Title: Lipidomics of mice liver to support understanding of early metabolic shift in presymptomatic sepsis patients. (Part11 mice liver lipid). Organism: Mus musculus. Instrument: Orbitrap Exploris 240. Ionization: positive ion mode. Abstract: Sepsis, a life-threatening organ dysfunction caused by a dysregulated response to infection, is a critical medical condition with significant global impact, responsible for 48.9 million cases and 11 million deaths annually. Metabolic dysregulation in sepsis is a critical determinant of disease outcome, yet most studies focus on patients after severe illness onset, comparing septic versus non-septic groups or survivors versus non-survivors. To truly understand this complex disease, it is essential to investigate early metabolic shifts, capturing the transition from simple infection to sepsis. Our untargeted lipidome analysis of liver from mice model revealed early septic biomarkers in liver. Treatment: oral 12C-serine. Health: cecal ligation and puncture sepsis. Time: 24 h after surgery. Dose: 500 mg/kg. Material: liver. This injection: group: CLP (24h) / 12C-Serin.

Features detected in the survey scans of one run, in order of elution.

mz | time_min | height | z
521.327 | 6.92 | 1.6e5 | -
438.379 | 6.93 | 2.2e5 | -
609.449 | 6.93 | 2.2e5 | -
777.583 | 6.95 | 2.8e5 | -
222.112 | 6.95 | 2.6e5 | -
804.490 | 6.95 | 1.6e5 | -
382.316 | 6.95 | 1.2e5 | -
742.568 | 6.95 | 1.2e5 | -
988.547 | 6.96 | 3.4e5 | 1
939.543 | 6.96 | 2.3e5 | -
228.105 | 6.96 | 1.9e5 | -
792.092 | 6.96 | 1.3e5 | -
1006.718 | 6.96 | 1.2e5 | -
794.568 | 6.97 | 5.2e5 | 1
890.637 | 6.97 | 3.8e5 | -
984.525 | 6.97 | 3.3e5 | 1
760.629 | 6.97 | 2.9e5 | -
496.421 | 6.97 | 2.3e5 | -
632.525 | 6.97 | 1.9e5 | -
737.641 | 6.97 | 1.7e5 | -
208.400 | 6.97 | 1.5e5 | -
432.281 | 6.97 | 1.4e5 | -
840.556 | 6.97 | 1.3e5 | -
858.525 | 6.98 | 1.1e6 | 1
916.537 | 6.98 | 7.4e5 | 1
360.363 | 6.98 | 4.2e5 | -
214.918 | 6.98 | 2.5e5 | -
864.527 | 6.98 | 2.0e5 | 2
452.394 | 6.98 | 1.8e5 | -
851.560 | 6.98 | 1.8e5 | -
558.421 | 6.98 | 1.6e5 | -
208.143 | 6.98 | 1.5e5 | -
226.159 | 6.98 | 1.3e5 | -
874.491 | 6.99 | 6.8e5 | 1
790.538 | 6.99 | 5.1e5 | 1
922.554 | 6.99 | 4.5e5 | 1
881.509 | 6.99 | 2.1e5 | -
470.369 | 6.99 | 1.6e5 | -
440.358 | 6.99 | 1.5e5 | -
394.317 | 6.99 | 1.4e5 | -
587.367 | 6.99 | 1.4e5 | -
978.761 | 6.99 | 1.3e5 | -
500.748 | 6.99 | 1.2e5 | -
419.316 | 6.99 | 1.2e5 | -
805.621 | 7.00 | 3.7e5 | -
1016.542 | 7.00 | 3.2e5 | 1
854.040 | 7.00 | 2.2e5 | -
208.149 | 7.00 | 2.1e5 | -
855.068 | 7.00 | 2.0e5 | -
782.075 | 7.00 | 1.7e5 | -
616.462 | 7.00 | 1.5e5 | -
227.176 | 7.00 | 1.3e5 | -
764.522 | 7.01 | 1.0e6 | 1
832.503 | 7.01 | 4.8e5 | -
435.770 | 7.01 | 3.9e5 | 2
526.431 | 7.01 | 2.5e5 | -
906.508 | 7.01 | 2.1e5 | 1
716.517 | 7.01 | 1.9e5 | -
660.491 | 7.01 | 1.8e5 | -
752.522 | 7.02 | 6.7e5 | 1
520.486 | 7.02 | 1.4e5 | -
540.447 | 7.02 | 1.3e5 | -
792.591 | 7.03 | 5.7e5 | 1
729.590 | 7.03 | 5.6e5 | 1
896.473 | 7.03 | 2.3e5 | -
859.604 | 7.03 | 2.1e5 | -
723.540 | 7.03 | 1.5e5 | -
387.214 | 7.03 | 1.3e5 | -
752.562 | 7.03 | 1.2e5 | -
714.507 | 7.04 | 8.4e5 | 1
806.100 | 7.05 | 1.6e5 | -
774.734 | 7.05 | 1.3e5 | -
662.232 | 7.08 | 2.3e5 | -
791.583 | 7.08 | 1.3e5 | 2
350.892 | 7.09 | 2.0e5 | -
426.343 | 7.09 | 1.4e5 | -
806.355 | 7.09 | 1.3e5 | -
893.544 | 7.09 | 1.2e5 | -
702.507 | 7.10 | 2.8e5 | 1
282.905 | 7.10 | 2.4e5 | -
775.069 | 7.11 | 1.5e5 | -
288.922 | 7.12 | 2.2e5 | -
750.219 | 7.12 | 1.3e5 | -
220.935 | 7.12 | 1.2e5 | -
816.506 | 7.14 | 3.4e5 | 1
258.098 | 7.14 | 2.0e5 | -
952.480 | 7.14 | 1.5e5 | -
744.261 | 7.15 | 1.1e6 | 1
732.622 | 7.15 | 2.9e5 | -
632.400 | 7.15 | 2.0e5 | -
884.492 | 7.16 | 1.9e5 | 1
583.577 | 7.16 | 1.5e5 | -
625.299 | 7.16 | 1.1e5 | -
224.128 | 7.18 | 8.6e5 | -
510.488 | 7.18 | 6.2e5 | -
300.145 | 7.18 | 5.1e5 | -
492.477 | 7.18 | 4.8e5 | -
865.642 | 7.18 | 1.7e5 | -
454.462 | 7.18 | 1.5e5 | -
537.166 | 7.19 | 9.2e5 | -
770.511 | 7.19 | 8.0e5 | -
931.528 | 7.19 | 4.1e5 | -
532.470 | 7.19 | 4.0e5 | -
704.523 | 7.22 | 1.1e6 | -
797.587 | 7.22 | 1.1e6 | -
388.394 | 7.26 | 9.9e5 | -
227.448 | 7.30 | 1.2e6 | -
805.052 | 7.35 | 1.2e6 | -
818.570 | 7.35 | 1.2e6 | -
788.513 | 7.36 | 7.6e5 | -
796.584 | 7.36 | 6.5e5 | -
866.523 | 7.37 | 1.3e6 | 1
872.538 | 7.38 | 8.8e5 | 1
807.070 | 7.38 | 5.7e5 | -
300.145 | 7.38 | 4.9e5 | -
817.559 | 7.39 | 7.9e5 | 2
815.054 | 7.39 | 4.6e5 | -
236.168 | 7.39 | 2.9e5 | -
898.552 | 7.40 | 5.1e5 | -
938.533 | 7.40 | 4.2e5 | -
828.552 | 7.41 | 5.8e5 | -
423.770 | 7.41 | 5.4e5 | -
554.478 | 7.41 | 3.8e5 | -
570.458 | 7.41 | 2.6e5 | -
224.128 | 7.43 | 9.5e5 | -
371.240 | 7.43 | 4.4e5 | -
659.529 | 7.44 | 3.6e5 | -
828.489 | 7.45 | 5.6e5 | -
831.067 | 7.45 | 4.0e5 | -
586.438 | 7.45 | 3.5e5 | -
536.504 | 7.46 | 6.9e5 | -
863.624 | 7.46 | 4.6e5 | -
914.529 | 7.70 | 1.1e6 | -
804.557 | 7.71 | 1.1e6 | -
791.055 | 7.71 | 1.1e6 | -
1195.337 | 7.71 | 9.9e5 | 2
942.534 | 7.71 | 6.8e5 | -
783.071 | 7.72 | 1.1e6 | -
794.061 | 7.73 | 1.1e6 | -
732.555 | 7.73 | 1.0e6 | -
830.565 | 7.74 | 6.8e5 | -
805.555 | 7.75 | 6.6e5 | -
803.556 | 7.76 | 9.7e5 | 2
864.525 | 7.76 | 7.7e5 | 1
857.673 | 7.76 | 5.6e5 | -
842.567 | 7.76 | 5.5e5 | -
811.596 | 7.76 | 5.5e5 | -
874.556 | 7.77 | 1.2e6 | 1
1208.845 | 7.77 | 1.0e6 | -
411.770 | 7.77 | 7.1e5 | -
717.589 | 7.78 | 7.7e5 | -
823.590 | 7.80 | 6.1e5 | -
807.067 | 7.81 | 9.3e5 | -
891.547 | 7.81 | 7.6e5 | -
940.544 | 7.82 | 8.7e5 | -
742.573 | 7.83 | 6.3e5 | -
869.541 | 7.84 | 6.5e5 | -
787.546 | 7.84 | 6.4e5 | -
599.504 | 7.85 | 8.5e5 | 1
580.494 | 7.85 | 8.0e5 | -
759.999 | 7.85 | 7.6e5 | -
1498.084 | 7.85 | 6.1e5 | -
1173.817 | 7.86 | 6.0e5 | -
804.063 | 7.86 | 5.7e5 | -
856.583 | 7.86 | 5.3e5 | -
833.585 | 7.86 | 4.7e5 | -
721.556 | 7.87 | 1.0e6 | -
824.472 | 7.87 | 7.7e5 | 1
846.457 | 7.88 | 6.5e5 | -
794.567 | 7.89 | 1.0e6 | -
756.551 | 7.89 | 6.0e5 | -
585.449 | 7.89 | 4.8e5 | -
274.274 | 7.89 | 2.4e5 | -
968.541 | 7.90 | 4.7e5 | -
942.542 | 7.90 | 3.2e5 | -
793.555 | 7.90 | 3.0e5 | -
331.248 | 7.91 | 2.8e5 | -
440.358 | 7.91 | 2.0e5 | -
371.101 | 7.91 | 1.9e5 | -
601.422 | 7.93 | 4.9e5 | -
758.642 | 7.93 | 3.6e5 | -
846.598 | 7.94 | 9.2e5 | -
842.522 | 7.94 | 2.9e5 | -
232.928 | 7.94 | 1.3e5 | -
616.463 | 7.95 | 1.4e5 | -
860.615 | 7.96 | 5.2e5 | -
914.530 | 7.96 | 1.6e5 | -
760.461 | 7.97 | 1.5e5 | -
701.454 | 7.98 | 1.8e5 | -
843.524 | 7.98 | 1.4e5 | -
225.132 | 7.99 | 1.3e5 | -
396.332 | 7.99 | 1.3e5 | -
966.314 | 8.00 | 2.4e5 | 1
685.481 | 8.00 | 2.1e5 | -
338.342 | 8.00 | 1.4e5 | -
557.348 | 8.00 | 1.3e5 | -
469.297 | 8.00 | 1.1e5 | -
857.495 | 8.00 | 1.1e5 | -
952.301 | 8.01 | 1.2e6 | 1
214.918 | 8.01 | 2.1e5 | -
